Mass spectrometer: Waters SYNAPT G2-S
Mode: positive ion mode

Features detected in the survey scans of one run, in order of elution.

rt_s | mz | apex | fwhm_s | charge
317 | 184.885 | 5.7e2 | 39 | -
317 | 185.096 | 4.6e2 | 23 | -
317 | 220.112 | 4.2e2 | 120 | -
317 | 345.180 | 4.1e2 | 36 | -
317 | 116.975 | 3.5e2 | 51 | -
317 | 192.921 | 2.9e2 | 52 | -
317 | 149.907 | 2.5e2 | 39 | -
317 | 299.089 | 1.9e2 | 28 | -
320 | 126.972 | 1.4e3 | 242 | -
320 | 233.079 | 1.4e3 | 15 | -
320 | 151.923 | 1.2e3 | 164 | -
320 | 167.917 | 1.0e3 | 133 | -
320 | 209.939 | 7.4e2 | 120 | -
320 | 177.055 | 5.3e2 | 51 | -
320 | 269.910 | 4.1e2 | 84 | -
320 | 222.960 | 1.8e2 | 48 | -
325 | 253.195 | 1.7e3 | 16 | -
325 | 277.143 | 1.3e3 | 20 | -
325 | 223.907 | 9.1e2 | 104 | -
325 | 149.023 | 7.4e2 | 45 | -
325 | 318.226 | 7.2e2 | 13 | -
325 | 309.936 | 3.6e2 | 64 | -
325 | 290.857 | 2.4e2 | 52 | -
328 | 141.959 | 1.2e3 | 263 | -
328 | 130.967 | 9.3e2 | 190 | -
328 | 239.058 | 8.8e2 | 31 | -
328 | 370.220 | 7.8e2 | 40 | -
328 | 245.075 | 7.1e2 | 36 | -
328 | 247.891 | 4.5e2 | 20 | -
328 | 287.916 | 3.4e2 | 52 | -
333 | 299.127 | 1.7e3 | 16 | -
333 | 114.972 | 8.0e2 | 137 | -
333 | 255.945 | 2.3e2 | 28 | -
336 | 115.055 | 1.9e3 | 16 | -
336 | 291.121 | 1.0e3 | 25 | -
336 | 142.966 | 8.8e2 | 40 | -
336 | 331.209 | 6.4e2 | 20 | -
336 | 316.211 | 6.4e2 | 20 | -
336 | 103.956 | 4.0e2 | 100 | -
341 | 209.049 | 8.3e2 | 16 | -
341 | 105.034 | 8.3e2 | 28 | -
341 | 101.940 | 4.1e2 | 31 | -
341 | 309.081 | 3.9e2 | 67 | -
345 | 345.188 | 1.3e3 | 23 | -
345 | 499.211 | 6.4e2 | 20 | -
345 | 399.161 | 6.0e2 | 32 | -
345 | 138.991 | 3.9e2 | 99 | -
348 | 425.140 | 1.1e3 | 36 | -
348 | 269.137 | 7.3e2 | 23 | -
348 | 232.988 | 6.6e2 | 16 | -
353 | 387.162 | 1.9e3 | 50 | -
353 | 239.091 | 1.6e3 | 25 | -
353 | 459.218 | 1.3e3 | 20 | -
353 | 457.201 | 1.2e3 | 28 | -
353 | 179.070 | 1.0e3 | 17 | -
353 | 487.235 | 5.9e2 | 12 | -
356 | 199.148 | 1.6e3 | 45 | -
356 | 149.060 | 1.3e3 | 29 | -
356 | 273.166 | 5.8e2 | 28 | -
361 | 309.133 | 1.7e3 | 29 | -
361 | 253.140 | 1.4e3 | 20 | -
361 | 236.168 | 1.2e3 | 32 | -
361 | 363.103 | 1.2e3 | 21 | -
361 | 389.229 | 1.2e3 | 20 | -
361 | 209.116 | 1.2e3 | 29 | -
361 | 596.191 | 1.1e3 | 20 | -
361 | 261.112 | 7.0e2 | 37 | -
361 | 114.067 | 5.9e2 | 45 | -
361 | 317.119 | 4.3e2 | 37 | -
365 | 245.117 | 1.9e3 | 17 | -
365 | 307.153 | 9.0e2 | 32 | -
365 | 339.177 | 8.3e2 | 102 | -
369 | 118.066 | 1.8e3 | 66 | -
369 | 427.155 | 1.6e3 | 25 | -
369 | 205.086 | 1.2e3 | 25 | -
369 | 241.194 | 1.1e3 | 29 | -
369 | 271.094 | 9.8e2 | 24 | -
373 | 115.055 | 1.8e3 | 57 | -
373 | 263.126 | 1.4e3 | 37 | -
373 | 297.166 | 1.4e3 | 29 | -
373 | 311.146 | 1.4e3 | 29 | -
373 | 235.094 | 1.0e3 | 15 | -
373 | 305.185 | 9.7e2 | 61 | -
377 | 283.205 | 1.7e3 | 25 | -
377 | 117.070 | 1.2e3 | 62 | -
377 | 267.172 | 1.2e3 | 29 | -
377 | 243.137 | 1.1e3 | 46 | -
377 | 233.153 | 9.4e2 | 32 | -
381 | 232.997 | 1.9e3 | 58 | -
381 | 128.062 | 1.7e3 | 49 | -
381 | 259.132 | 1.5e3 | 16 | -
381 | 165.070 | 1.4e3 | 24 | -
381 | 173.133 | 1.3e3 | 69 | -
381 | 143.086 | 1.3e3 | 49 | -
381 | 185.133 | 1.2e3 | 61 | -
381 | 251.179 | 1.1e3 | 49 | -
381 | 323.182 | 1.0e3 | 17 | -
381 | 225.164 | 9.2e2 | 29 | -
381 | 315.177 | 7.4e2 | 34 | -
385 | 171.117 | 2.0e3 | 24 | -
385 | 213.163 | 1.8e3 | 25 | -
385 | 155.086 | 1.7e3 | 32 | -
385 | 461.177 | 1.6e3 | 24 | -
385 | 211.147 | 1.6e3 | 29 | -
385 | 109.102 | 1.5e3 | 62 | -
385 | 157.101 | 1.5e3 | 37 | -
385 | 203.143 | 1.4e3 | 74 | -
385 | 141.071 | 1.4e3 | 37 | -
385 | 129.069 | 1.1e3 | 74 | -
385 | 351.177 | 8.4e2 | 66 | -
385 | 297.184 | 6.6e2 | 25 | -
390 | 121.066 | 1.1e3 | 62 | -
393 | 221.154 | 1.8e3 | 71 | -
393 | 205.122 | 1.8e3 | 29 | -
393 | 451.156 | 1.7e3 | 34 | -
393 | 481.203 | 1.6e3 | 32 | -
393 | 135.081 | 1.5e3 | 34 | -
393 | 187.112 | 1.4e3 | 49 | -
393 | 247.169 | 1.2e3 | 74 | -
393 | 177.128 | 1.1e3 | 53 | -
393 | 195.118 | 9.2e2 | 58 | -
393 | 181.069 | 6.4e2 | 36 | -
393 | 173.096 | 6.1e2 | 61 | -
398 | 261.147 | 1.5e3 | 69 | -
398 | 265.141 | 1.2e3 | 32 | -
398 | 531.217 | 1.1e3 | 41 | -
398 | 163.112 | 9.7e2 | 61 | -
398 | 229.158 | 7.6e2 | 82 | -
402 | 163.075 | 1.9e3 | 16 | -
402 | 263.163 | 1.8e3 | 29 | -
402 | 217.031 | 1.7e3 | 37 | -
402 | 245.153 | 1.3e3 | 46 | -
402 | 215.107 | 1.1e3 | 49 | -
405 | 193.122 | 1.4e3 | 69 | -
405 | 149.133 | 1.2e3 | 78 | -
405 | 175.148 | 1.2e3 | 66 | -
410 | 483.219 | 1.7e3 | 44 | -
410 | 299.198 | 1.4e3 | 34 | -
410 | 175.111 | 1.2e3 | 71 | -
410 | 414.268 | 1.1e3 | 83 | -
410 | 349.199 | 1.1e3 | 37 | -
410 | 236.168 | 7.6e2 | 32 | -
414 | 144.991 | 2.0e3 | 20 | -
414 | 509.234 | 1.7e3 | 32 | -
414 | 495.219 | 1.3e3 | 12 | -
414 | 195.137 | 1.2e3 | 29 | -
414 | 391.208 | 1.0e3 | 20 | -
414 | 323.182 | 9.7e2 | 33 | -
414 | 469.202 | 9.2e2 | 29 | -
414 | 333.168 | 8.0e2 | 46 | -
414 | 377.230 | 6.9e2 | 32 | -
419 | 303.194 | 1.9e3 | 37 | -
419 | 172.976 | 1.6e3 | 83 | -
419 | 257.225 | 1.5e3 | 20 | -
419 | 563.280 | 7.8e2 | 25 | -
419 | 519.256 | 7.4e2 | 37 | -
422 | 199.148 | 1.7e3 | 20 | -
422 | 409.148 | 1.7e3 | 20 | -
422 | 533.232 | 1.7e3 | 17 | -
422 | 479.223 | 1.3e3 | 28 | -
422 | 397.307 | 9.2e2 | 44 | -
422 | 491.256 | 8.7e2 | 25 | -
422 | 189.127 | 5.7e2 | 25 | -
427 | 513.229 | 1.1e3 | 20 | -
427 | 233.153 | 8.3e2 | 29 | -
427 | 277.216 | 7.4e2 | 45 | -
427 | 523.286 | 6.1e2 | 43 | -
431 | 300.199 | 1.9e3 | 24 | -
431 | 163.148 | 1.6e3 | 17 | -
431 | 321.258 | 1.2e3 | 33 | -
431 | 537.265 | 9.2e2 | 20 | -
431 | 331.190 | 4.9e2 | 24 | -
434 | 382.258 | 1.7e3 | 12 | -
434 | 289.177 | 1.3e3 | 45 | -
434 | 467.224 | 1.2e3 | 15 | -
434 | 493.240 | 7.3e2 | 15 | -
434 | 156.892 | 2.3e2 | 32 | -
439 | 443.222 | 1.6e3 | 28 | -
439 | 515.298 | 1.5e3 | 37 | -
439 | 366.263 | 1.2e3 | 21 | -
439 | 249.146 | 3.3e2 | 40 | -
439 | 158.098 | 3.2e2 | 21 | -
442 | 412.283 | 1.5e3 | 32 | -
442 | 220.111 | 4.1e2 | 79 | -
442 | 195.088 | 3.5e2 | 36 | -
447 | 203.180 | 1.5e3 | 25 | -
447 | 271.187 | 1.4e3 | 25 | -
447 | 291.158 | 1.1e3 | 20 | -
447 | 240.232 | 1.0e3 | 23 | -
450 | 147.117 | 1.8e3 | 16 | -
450 | 356.279 | 7.3e2 | 16 | -
450 | 507.255 | 6.9e2 | 32 | -
450 | 239.088 | 4.4e2 | 59 | -
450 | 142.967 | 3.2e2 | 25 | -
455 | 405.222 | 6.6e2 | 20 | -
455 | 263.161 | 5.1e2 | 20 | -
455 | 361.167 | 1.5e2 | 33 | -
459 | 449.250 | 1.7e3 | 16 | 1
459 | 140.995 | 5.8e2 | 64 | -
459 | 102.955 | 5.7e2 | 64 | -
459 | 335.184 | 5.1e2 | 28 | -
459 | 185.115 | 4.3e2 | 96 | -
459 | 112.967 | 3.2e2 | 79 | -
459 | 277.177 | 2.7e2 | 67 | -
462 | 289.179 | 8.1e2 | 20 | -
462 | 143.981 | 5.4e2 | 112 | -
462 | 317.137 | 4.4e2 | 24 | -
462 | 109.970 | 2.4e2 | 24 | -
462 | 135.970 | 2.1e2 | 51 | -
467 | 292.224 | 7.8e2 | 28 | -
467 | 491.262 | 5.2e2 | 28 | -
467 | 575.281 | 2.3e2 | 15 | -
470 | 336.250 | 8.5e2 | 28 | -
470 | 293.172 | 5.6e2 | 36 | -
470 | 215.889 | 3.3e2 | 72 | -
470 | 337.197 | 3.2e2 | 61 | -
470 | 291.154 | 2.9e2 | 35 | -
470 | 315.178 | 2.8e2 | 39 | -
470 | 226.947 | 1.6e2 | 36 | -
475 | 538.310 | 8.0e2 | 21 | -
475 | 146.981 | 2.4e2 | 52 | -
475 | 135.044 | 1.5e2 | 56 | -
475 | 332.095 | 1.3e2 | 33 | -
478 | 329.207 | 7.9e2 | 12 | -
478 | 305.208 | 6.5e2 | 31 | -
478 | 140.992 | 6.1e2 | 92 | -
478 | 282.219 | 5.0e2 | 24 | -
478 | 119.089 | 3.1e2 | 39 | -
483 | 239.162 | 1.7e3 | 15 | -
483 | 285.203 | 7.7e2 | 12 | -
483 | 345.204 | 5.1e2 | 35 | -
483 | 236.171 | 3.6e2 | 31 | -
483 | 179.062 | 2.5e2 | 28 | -
483 | 195.087 | 2.4e2 | 33 | -
483 | 165.113 | 1.3e2 | 36 | -
486 | 307.189 | 1.5e3 | 20 | -
486 | 253.141 | 8.1e2 | 15 | -
486 | 237.145 | 4.6e2 | 16 | -
486 | 268.300 | 3.0e2 | 15 | -
486 | 242.848 | 2.5e2 | 23 | -
490 | 351.214 | 7.1e2 | 23 | -
490 | 138.980 | 2.9e2 | 59 | -
490 | 230.138 | 1.9e2 | 28 | -
495 | 125.972 | 3.1e2 | 56 | -
495 | 221.115 | 1.9e2 | 28 | -
498 | 249.183 | 8.0e2 | 28 | -
498 | 243.884 | 4.7e2 | 117 | -
498 | 367.245 | 3.7e2 | 28 | -
498 | 107.086 | 2.7e2 | 23 | -
498 | 321.239 | 2.6e2 | 28 | -
498 | 136.048 | 2.0e2 | 35 | -
503 | 117.960 | 1.1e3 | 149 | -
503 | 321.202 | 6.6e2 | 23 | -
503 | 143.959 | 5.6e2 | 145 | -
503 | 235.205 | 4.3e2 | 51 | -
503 | 104.954 | 3.2e2 | 64 | -
503 | 167.986 | 3.1e2 | 39 | -
503 | 138.103 | 2.2e2 | 39 | -
506 | 124.965 | 1.8e3 | 112 | -
506 | 284.330 | 1.2e3 | 12 | -
506 | 436.344 | 9.4e2 | 36 | -
506 | 304.301 | 7.3e2 | 20 | -
506 | 329.208 | 7.2e2 | 20 | -
506 | 109.076 | 2.4e2 | 44 | -
506 | 141.070 | 2.3e2 | 48 | -
506 | 116.962 | 2.3e2 | 28 | -
506 | 229.069 | 2.1e2 | 63 | -
511 | 385.178 | 9.3e2 | 33 | -
511 | 165.991 | 7.5e2 | 88 | -
511 | 293.208 | 6.7e2 | 48 | -
511 | 100.015 | 3.7e2 | 20 | -
511 | 291.191 | 3.0e2 | 56 | -
511 | 145.955 | 2.8e2 | 56 | -
511 | 140.961 | 1.9e2 | 71 | -
514 | 263.198 | 9.8e2 | 20 | -
514 | 311.125 | 4.6e2 | 68 | -
514 | 116.973 | 3.4e2 | 64 | -
514 | 250.178 | 2.4e2 | 43 | -
514 | 401.151 | 2.3e2 | 20 | -
514 | 152.022 | 2.1e2 | 25 | -
518 | 126.960 | 7.3e2 | 129 | -
518 | 100.511 | 6.6e2 | 60 | -
518 | 105.033 | 5.0e2 | 16 | -
518 | 379.245 | 5.0e2 | 40 | -
518 | 230.249 | 2.9e2 | 40 | -
523 | 313.234 | 1.8e3 | 16 | -
523 | 261.130 | 4.4e2 | 116 | -
523 | 133.975 | 3.5e2 | 120 | -
526 | 149.023 | 1.7e3 | 25 | -
526 | 326.377 | 1.6e3 | 32 | -
526 | 722.402 | 6.1e2 | 36 | -
531 | 133.064 | 1.5e3 | 136 | -
531 | 279.193 | 1.2e3 | 17 | -
531 | 491.301 | 7.6e2 | 21 | -
534 | 551.327 | 1.8e3 | 28 | -
534 | 277.214 | 1.0e3 | 24 | -
539 | 529.315 | 1.3e3 | 20 | -
539 | 504.826 | 9.5e2 | 12 | -
539 | 453.290 | 7.7e2 | 17 | -
539 | 319.225 | 4.0e2 | 48 | -
539 | 101.965 | 3.9e2 | 81 | -
539 | 144.080 | 2.9e2 | 28 | -
543 | 311.219 | 9.4e2 | 24 | -
543 | 132.057 | 4.0e2 | 112 | -
543 | 265.251 | 3.2e2 | 20 | -
546 | 291.229 | 1.9e3 | 15 | -
546 | 550.430 | 1.6e3 | 37 | -
546 | 167.987 | 4.2e2 | 17 | -
546 | 707.486 | 3.6e2 | 37 | -
546 | 339.158 | 2.8e2 | 72 | -
551 | 104.071 | 4.0e2 | 25 | -
554 | 376.319 | 1.0e3 | 20 | -
554 | 321.240 | 9.6e2 | 35 | -
554 | 366.240 | 7.2e2 | 17 | -
554 | 349.233 | 5.3e2 | 57 | -
554 | 511.332 | 5.2e2 | 28 | -
559 | 677.482 | 1.4e3 | 20 | -
559 | 226.159 | 6.1e2 | 65 | -
559 | 663.462 | 6.0e2 | 28 | -
559 | 307.225 | 5.4e2 | 25 | -
559 | 580.422 | 3.1e2 | 25 | -
563 | 535.322 | 1.5e3 | 15 | -
563 | 445.294 | 1.4e3 | 12 | -
563 | 487.359 | 1.4e3 | 28 | -
563 | 305.245 | 1.3e3 | 24 | -
563 | 251.047 | 7.8e2 | 12 | -
563 | 357.239 | 6.9e2 | 20 | -
563 | 284.814 | 5.1e2 | 77 | -
567 | 289.154 | 5.6e2 | 177 | -
567 | 150.129 | 3.8e2 | 32 | -
571 | 691.495 | 1.0e3 | 12 | -
571 | 319.260 | 8.4e2 | 20 | -
571 | 138.055 | 6.2e2 | 72 | -
571 | 352.895 | 6.2e2 | 33 | -
571 | 497.393 | 6.2e2 | 20 | -
571 | 445.167 | 6.1e2 | 121 | -
571 | 398.240 | 5.8e2 | 81 | -
571 | 289.151 | 3.5e2 | 28 | -
571 | 399.245 | 3.2e2 | 28 | -
571 | 285.128 | 3.2e2 | 57 | -
571 | 221.076 | 3.1e2 | 17 | -
571 | 338.343 | 2.9e2 | 20 | -
571 | 202.861 | 2.3e2 | 32 | -
571 | 719.535 | 2.2e2 | 57 | -
575 | 735.522 | 1.8e3 | 17 | -
575 | 371.254 | 1.2e3 | 28 | -
575 | 114.067 | 1.0e3 | 110 | -
575 | 469.312 | 7.9e2 | 17 | -
575 | 329.228 | 5.5e2 | 52 | -
575 | 664.518 | 5.3e2 | 33 | -
575 | 231.122 | 4.7e2 | 48 | -
575 | 136.048 | 4.2e2 | 65 | -
575 | 141.067 | 4.1e2 | 65 | -
575 | 167.079 | 4.1e2 | 37 | -
575 | 362.763 | 3.9e2 | 73 | -
575 | 488.362 | 3.9e2 | 28 | -
575 | 195.122 | 3.5e2 | 57 | -
579 | 327.100 | 1.6e3 | 24 | -
579 | 343.132 | 1.5e3 | 37 | 1
579 | 187.126 | 1.3e3 | 202 | -
579 | 199.181 | 1.2e3 | 249 | -
579 | 619.436 | 1.2e3 | 42 | -
579 | 242.847 | 5.6e2 | 78 | -
579 | 415.280 | 4.4e2 | 17 | -
579 | 152.022 | 4.4e2 | 93 | -
579 | 175.131 | 3.9e2 | 77 | -
579 | 533.219 | 3.6e2 | 28 | -
579 | 151.097 | 3.3e2 | 37 | -
579 | 189.051 | 2.7e2 | 28 | -
583 | 171.149 | 1.9e3 | 270 | -
583 | 360.243 | 1.2e3 | 260 | -
583 | 359.105 | 9.3e2 | 25 | -
583 | 339.250 | 7.3e2 | 32 | -
583 | 239.089 | 6.9e2 | 93 | -
583 | 333.277 | 6.3e2 | 37 | -
583 | 705.510 | 6.0e2 | 25 | -
583 | 313.162 | 5.8e2 | 88 | -
583 | 623.376 | 5.6e2 | 53 | -
583 | 382.315 | 5.3e2 | 141 | -
583 | 307.187 | 5.0e2 | 110 | -
583 | 379.113 | 4.7e2 | 25 | -
583 | 335.255 | 4.5e2 | 24 | -
583 | 352.804 | 4.3e2 | 28 | -
583 | 442.303 | 3.3e2 | 53 | -
583 | 556.766 | 3.2e2 | 20 | -
583 | 665.295 | 2.8e2 | 53 | -
583 | 326.807 | 2.7e2 | 25 | -
588 | 357.202 | 1.5e3 | 24 | -
588 | 427.303 | 8.7e2 | 28 | -
588 | 153.067 | 4.9e2 | 169 | -
588 | 359.204 | 4.6e2 | 64 | -
588 | 221.115 | 4.0e2 | 40 | -
588 | 399.249 | 3.9e2 | 41 | -
588 | 318.122 | 3.1e2 | 78 | -
588 | 210.110 | 2.4e2 | 28 | -
591 | 481.312 | 1.6e3 | 28 | -
591 | 261.109 | 1.5e3 | 257 | -
591 | 383.277 | 1.4e3 | 20 | -
591 | 216.837 | 1.0e3 | 48 | -
591 | 336.837 | 8.5e2 | 85 | -
